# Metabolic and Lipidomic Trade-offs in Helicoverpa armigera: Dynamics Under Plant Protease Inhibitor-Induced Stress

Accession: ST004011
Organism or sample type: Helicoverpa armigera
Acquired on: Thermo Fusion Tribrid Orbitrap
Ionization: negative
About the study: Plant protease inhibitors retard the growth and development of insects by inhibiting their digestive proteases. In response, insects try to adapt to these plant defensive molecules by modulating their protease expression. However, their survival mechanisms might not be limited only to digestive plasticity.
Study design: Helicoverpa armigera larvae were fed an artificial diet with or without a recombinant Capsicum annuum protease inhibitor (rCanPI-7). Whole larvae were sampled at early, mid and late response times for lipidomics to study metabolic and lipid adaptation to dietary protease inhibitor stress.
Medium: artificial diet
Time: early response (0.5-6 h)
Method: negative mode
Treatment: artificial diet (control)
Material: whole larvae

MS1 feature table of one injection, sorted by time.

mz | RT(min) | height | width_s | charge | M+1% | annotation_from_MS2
326.830 | 0.07 | 1.2e5 | 5 | - | - |
394.890 | 0.11 | 3.8e5 | 20 | 1 | 8 |
326.903 | 0.11 | 1.7e5 | 18 | - | - |
384.935 | 0.41 | 1.9e5 | 24 | - | - |
588.897 | 0.45 | 1.3e5 | 21 | - | - |
452.922 | 0.48 | 2.1e5 | 22 | 1 | 9 |
520.910 | 0.49 | 1.6e5 | 24 | 1 | 11 |
378.918 | 0.49 | 9.2e4 | 22 | - | - |
330.046 | 0.53 | 1.1e6 | 4 | - | - |
631.170 | 0.53 | 1.2e5 | 4 | - | - |
359.098 | 0.56 | 3.8e6 | 5 | - | - |
553.155 | 0.56 | 2.4e5 | 6 | 1 | 22 | C19H34ClO16-
539.139 | 0.56 | 1.2e5 | 8 | - | - |
332.062 | 0.56 | 1.2e5 | 6 | - | - |
274.057 | 0.56 | 1.0e5 | 6 | - | - |
316.739 | 0.56 | 9.9e4 | 7 | - | - |
441.006 | 0.59 | 5.4e6 | 5 | 1 | 16 |
349.070 | 0.59 | 4.5e6 | 7 | 1 | 16 |
401.131 | 0.59 | 1.8e6 | 9 | 1 | 15 |
370.975 | 0.59 | 1.8e6 | 5 | - | - |
387.115 | 0.59 | 1.5e6 | 9 | 1 | 15 |
377.086 | 0.59 | 7.3e5 | 7 | - | - |
563.184 | 0.59 | 6.1e5 | 9 | 1 | 22 |
391.102 | 0.59 | 5.9e5 | 7 | - | - |
376.089 | 0.59 | 5.6e5 | 7 | - | - |
341.109 | 0.59 | 5.0e5 | 9 | 1 | 11 |
549.168 | 0.59 | 4.1e5 | 9 | 1 | 18 |
279.039 | 0.59 | 3.5e5 | 7 | - | - |
360.713 | 0.59 | 2.8e5 | 7 | - | - |
362.714 | 0.59 | 2.7e5 | 7 | - | - |
379.083 | 0.59 | 2.4e5 | 7 | 1 | 28 |
256.060 | 0.59 | 2.0e5 | 7 | - | - |
300.922 | 0.59 | 2.0e5 | 8 | - | - |
393.099 | 0.59 | 1.9e5 | 7 | - | - |
355.126 | 0.59 | 1.8e5 | 9 | 1 | 14 |
521.152 | 0.59 | 1.8e5 | 11 | 1 | 25 |
281.036 | 0.59 | 1.2e5 | 7 | - | - |
323.089 | 0.59 | 1.1e5 | 9 | 1 | 35 |
427.087 | 0.62 | 1.0e7 | 7 | 1 | 18 |
372.076 | 0.62 | 7.0e5 | 7 | 1 | 15 |
417.105 | 0.62 | 5.6e5 | 7 | 1 | 17 |
357.057 | 0.62 | 5.3e5 | 5 | - | - |
334.076 | 0.62 | 3.1e5 | 7 | - | - |
302.101 | 0.62 | 2.9e5 | 9 | - | - |
443.081 | 0.62 | 2.9e5 | 7 | - | - |
442.136 | 0.62 | 2.6e5 | 9 | 1 | 19 |
287.002 | 0.62 | 2.6e5 | 7 | - | - |
347.060 | 0.62 | 2.6e5 | 9 | - | - |
293.049 | 0.62 | 2.5e5 | 7 | - | - |
471.077 | 0.62 | 2.4e5 | 9 | - | - |
267.074 | 0.62 | 2.1e5 | 7 | - | - |
289.068 | 0.62 | 2.0e5 | 9 | 1 | 10 |
243.063 | 0.62 | 2.0e5 | 9 | 1 | 9 |
305.013 | 0.62 | 2.0e5 | 5 | - | - |
282.085 | 0.62 | 1.9e5 | 9 | 1 | 11 |
319.029 | 0.62 | 1.3e5 | 7 | - | - |
487.179 | 0.62 | 1.2e5 | 7 | - | - |
431.120 | 0.62 | 1.1e5 | 7 | - | - |
501.195 | 0.62 | 1.0e5 | 7 | - | - |
308.076 | 0.62 | 9.9e4 | 7 | - | - |
359.099 | 0.65 | 2.8e7 | 11 | 1 | 17 |
432.152 | 0.65 | 1.4e6 | 11 | 1 | 20 |
329.088 | 0.65 | 1.1e6 | 11 | 1 | 16 |
459.163 | 0.65 | 8.8e5 | 9 | 1 | 23 |
313.093 | 0.65 | 4.4e5 | 11 | 1 | 16 |
443.060 | 0.65 | 3.8e5 | 9 | 1 | 17 |
264.028 | 0.65 | 3.4e5 | 7 | - | - |
308.148 | 0.65 | 3.1e5 | 11 | 1 | 13 |
312.095 | 0.65 | 2.1e5 | 11 | 1 | 15 |
485.092 | 0.65 | 1.7e5 | 9 | - | - |
266.089 | 0.65 | 1.2e5 | 9 | - | - |
461.131 | 0.65 | 1.1e5 | 9 | - | - |
318.117 | 0.65 | 1.1e5 | 7 | - | - |
325.126 | 0.65 | 1.1e5 | 7 | - | - |
229.024 | 0.65 | 1.0e5 | 5 | - | - |
478.173 | 0.68 | 5.6e5 | 9 | 1 | 26 |
418.136 | 0.68 | 5.0e5 | 11 | 1 | 18 |
444.188 | 0.68 | 3.5e5 | 7 | - | - |
359.089 | 0.68 | 3.4e5 | 9 | 1 | 26 |
287.044 | 0.68 | 2.5e5 | 9 | - | - |
421.137 | 0.68 | 1.1e5 | 14 | 1 | 22 |
333.094 | 0.68 | 1.0e5 | 9 | - | - |
462.145 | 0.68 | 1.0e5 | 7 | - | - |
261.125 | 0.68 | 9.2e4 | 11 | - | - |
403.125 | 0.71 | 3.9e6 | 9 | 1 | 19 |
263.041 | 0.71 | 1.4e5 | 9 | - | - | C9H11O9-
433.136 | 0.71 | 1.1e5 | 13 | - | - |
323.099 | 0.71 | 1.0e5 | 7 | - | - |
463.126 | 0.71 | 9.7e4 | 13 | 1 | 21 |
449.131 | 0.74 | 2.8e5 | 16 | 1 | 20 | C18H25O13-
393.177 | 0.74 | 2.7e5 | 9 | 1 | 19 |
335.077 | 0.74 | 2.6e5 | 9 | - | - | C16H15O8-
481.136 | 0.74 | 2.0e5 | 9 | 1 | 26 |
395.208 | 0.74 | 1.5e5 | 9 | 1 | 23 |
537.293 | 0.74 | 1.0e5 | 11 | 1 | 26 |
468.163 | 0.77 | 4.4e5 | 9 | 1 | 21 |
343.213 | 0.77 | 3.5e5 | 16 | 1 | 18 | C18H31O6-
377.182 | 0.77 | 2.2e5 | 9 | 1 | 16 | C17H29O9-
433.210 | 0.77 | 2.2e5 | 9 | 1 | 22 |
361.149 | 0.77 | 1.5e5 | 11 | 1 | 19 |
391.190 | 0.77 | 1.1e5 | 11 | 1 | 20 |
445.172 | 0.77 | 1.1e5 | 9 | 1 | 19 |
418.281 | 0.77 | 1.0e5 | 13 | 1 | 24 | C21H40NO7-
301.072 | 0.80 | 9.1e6 | 11 | 1 | 17 | C16H13O6-
449.276 | 0.80 | 4.6e5 | 13 | 1 | 23 |
439.282 | 0.80 | 3.5e5 | 16 | 1 | 22 | C23H39N2O6-
273.171 | 0.80 | 2.7e5 | 11 | 1 | 16 | C14H25O5-
987.518 | 0.80 | 2.5e5 | 11 | 1 | 57 |
275.997 | 0.80 | 2.0e5 | 9 | 1 | 12 | C12H6NO5S-
508.268 | 0.80 | 1.9e5 | 11 | 1 | 22 |
393.098 | 0.80 | 1.2e5 | 11 | 1 | 21 |
341.197 | 0.80 | 1.0e5 | 16 | 1 | 18 | C18H29O6-
393.205 | 0.83 | 2.8e5 | 11 | 1 | 20 | C18H34O7P-
596.321 | 0.83 | 2.7e5 | 11 | 1 | 28 |
347.244 | 0.83 | 1.7e5 | 11 | 1 | 22 |
447.260 | 0.83 | 1.5e5 | 18 | 1 | 27 | C22H39O9-
403.270 | 0.83 | 1.1e5 | 11 | 1 | 23 | C21H39O7-
325.203 | 0.86 | 6.3e5 | 18 | 1 | 18 | C18H29O5-
345.228 | 0.86 | 5.2e5 | 16 | 1 | 20 | C18H33O6-
413.195 | 0.86 | 2.1e5 | 13 | 1 | 24 |
594.306 | 0.86 | 1.0e5 | 13 | 1 | 29 |
301.201 | 0.86 | 9.7e4 | 14 | 1 | 21 |
447.135 | 0.86 | 9.2e4 | 13 | 1 | 21 |
329.233 | 0.89 | 1.3e7 | 14 | 1 | 19 |
327.218 | 0.89 | 2.1e6 | 18 | 1 | 18 | C18H31O5-
441.297 | 0.89 | 7.4e5 | 11 | 1 | 24 | C23H41N2O6-
267.066 | 0.89 | 1.4e5 | 9 | 1 | 18 |
331.248 | 0.92 | 1.8e6 | 13 | 1 | 19 |
255.160 | 0.92 | 3.3e5 | 13 | 1 | 15 | C14H23O4-
659.475 | 0.92 | 1.7e5 | 11 | 1 | 38 |
307.192 | 0.92 | 9.6e4 | 25 | 1 | 21 | C18H27O4-
423.287 | 0.95 | 2.3e6 | 11 | 1 | 24 | C23H39N2O5-
397.221 | 0.95 | 2.7e5 | 14 | 1 | 21 |
399.286 | 0.95 | 1.6e5 | 11 | 1 | 24 | C21H39N2O5-
283.061 | 0.98 | 1.3e6 | 11 | 1 | 17 |
257.176 | 0.98 | 5.6e5 | 13 | 1 | 15 | C14H25O4-
475.291 | 0.98 | 3.1e5 | 11 | 1 | 26 | C24H43O9-
521.297 | 0.98 | 1.3e5 | 11 | 1 | 29 | C25H45O11-
490.258 | 1.01 | 2.1e5 | 14 | 1 | 24 | C23H41NO8P-
431.265 | 1.04 | 8.9e5 | 14 | 1 | 25 |
580.326 | 1.04 | 6.9e5 | 13 | 1 | 31 |
492.273 | 1.04 | 4.4e5 | 14 | 1 | 25 |
578.310 | 1.04 | 3.0e5 | 13 | 1 | 29 |
421.271 | 1.04 | 2.9e5 | 21 | 1 | 22 | C23H37N2O5-
443.312 | 1.04 | 1.3e5 | 11 | 1 | 26 | C23H43N2O6-
425.302 | 1.07 | 5.2e5 | 13 | 1 | 26 |
534.228 | 1.07 | 2.3e5 | 11 | 1 | 30 |
377.210 | 1.07 | 2.0e5 | 13 | 1 | 19 | C18H34O6P-
283.191 | 1.07 | 1.5e5 | 18 | 1 | 18 |
420.250 | 1.07 | 1.4e5 | 11 | 1 | 25 |
421.236 | 1.07 | 1.3e5 | 18 | 1 | 21 |
375.052 | 1.07 | 1.0e5 | 9 | - | - |
467.265 | 1.07 | 9.3e4 | 11 | 1 | 26 |
285.207 | 1.10 | 2.6e5 | 14 | 1 | 17 | C16H29O4-
393.228 | 1.10 | 2.5e5 | 11 | 1 | 24 |
485.276 | 1.10 | 9.5e4 | 9 | 1 | 30 |
395.244 | 1.13 | 2.4e6 | 11 | 1 | 24 |
433.280 | 1.13 | 6.2e5 | 13 | 1 | 23 |
429.249 | 1.13 | 5.7e5 | 13 | 1 | 23 |
431.221 | 1.13 | 4.4e5 | 11 | 1 | 26 |
441.249 | 1.13 | 2.7e5 | 11 | 1 | 25 | C23H37O8-
259.191 | 1.13 | 1.3e5 | 11 | 1 | 16 | C14H27O4-
419.221 | 1.13 | 1.3e5 | 13 | 1 | 26 |
458.240 | 1.13 | 9.1e4 | 11 | 1 | 25 |
293.176 | 1.16 | 2.7e5 | 13 | 1 | 20 | C17H25O4-
423.252 | 1.16 | 1.3e5 | 13 | 1 | 25 |
311.223 | 1.22 | 7.6e6 | 20 | 1 | 20 | C18H31O4-
431.184 | 1.22 | 6.7e5 | 9 | 1 | 21 |
327.229 | 1.22 | 3.7e5 | 11 | 1 | 19 | C17H31N2O4-
379.210 | 1.22 | 2.7e5 | 20 | 1 | 19 | C19H32NaO6-
463.270 | 1.22 | 1.7e5 | 12 | 1 | 30 |
287.223 | 1.22 | 1.1e5 | 21 | 1 | 18 | C16H31O4-
617.273 | 1.25 | 6.4e5 | 14 | 1 | 30 | LPI 20:5, C29H47O12P [M-H]-
421.155 | 1.25 | 1.2e5 | 11 | 1 | 21 |
593.273 | 1.30 | 4.0e6 | 14 | 1 | 29 |
423.286 | 1.30 | 3.6e6 | 12 | 1 | 25 | C23H39N2O5-
265.148 | 1.30 | 1.1e6 | 12 | 1 | 13 |
491.274 | 1.30 | 1.7e5 | 14 | - | - |
661.261 | 1.30 | 1.4e5 | 16 | 1 | 29 |
518.252 | 1.33 | 1.8e6 | 14 | 1 | 26 | C24H41NO9P-
542.252 | 1.33 | 3.8e5 | 14 | 1 | 38 |
459.296 | 1.33 | 1.3e5 | 16 | 1 | 32 |
661.276 | 1.33 | 1.2e5 | 25 | 1 | 32 |
297.153 | 1.36 | 1.1e6 | 14 | 1 | 17 | C16H25O3S-
353.244 | 1.36 | 1.9e5 | 14 | 1 | 23 | C19H33N2O4-
625.469 | 1.36 | 1.6e5 | 11 | 1 | 38 |
313.238 | 1.39 | 1.6e7 | 14 | 1 | 19 | C18H33O4-
627.484 | 1.39 | 3.9e5 | 11 | 1 | 44 | C36H67O8-
349.215 | 1.39 | 2.1e5 | 14 | 1 | 20 |
390.240 | 1.39 | 1.9e5 | 12 | 1 | 20 |
649.467 | 1.39 | 1.0e5 | 11 | 1 | 37 | C36H66NaO8-
435.296 | 1.39 | 9.3e4 | 14 | 1 | 27 |
309.207 | 1.42 | 9.8e5 | 16 | 1 | 19 | C18H29O4-
381.226 | 1.42 | 5.3e5 | 14 | 1 | 21 | C19H34NaO6-
505.257 | 1.42 | 2.4e5 | 14 | 1 | 26 | LPG 18:3, C24H43O9P [M-H]-
313.229 | 1.42 | 9.9e4 | 14 | 1 | 19 |
449.213 | 1.45 | 1.5e5 | 16 | 1 | 24 |
391.262 | 1.48 | 1.2e5 | 14 | 1 | 20 |
415.270 | 1.51 | 6.7e5 | 12 | 1 | 24 |
405.241 | 1.51 | 2.0e5 | 12 | 1 | 22 |
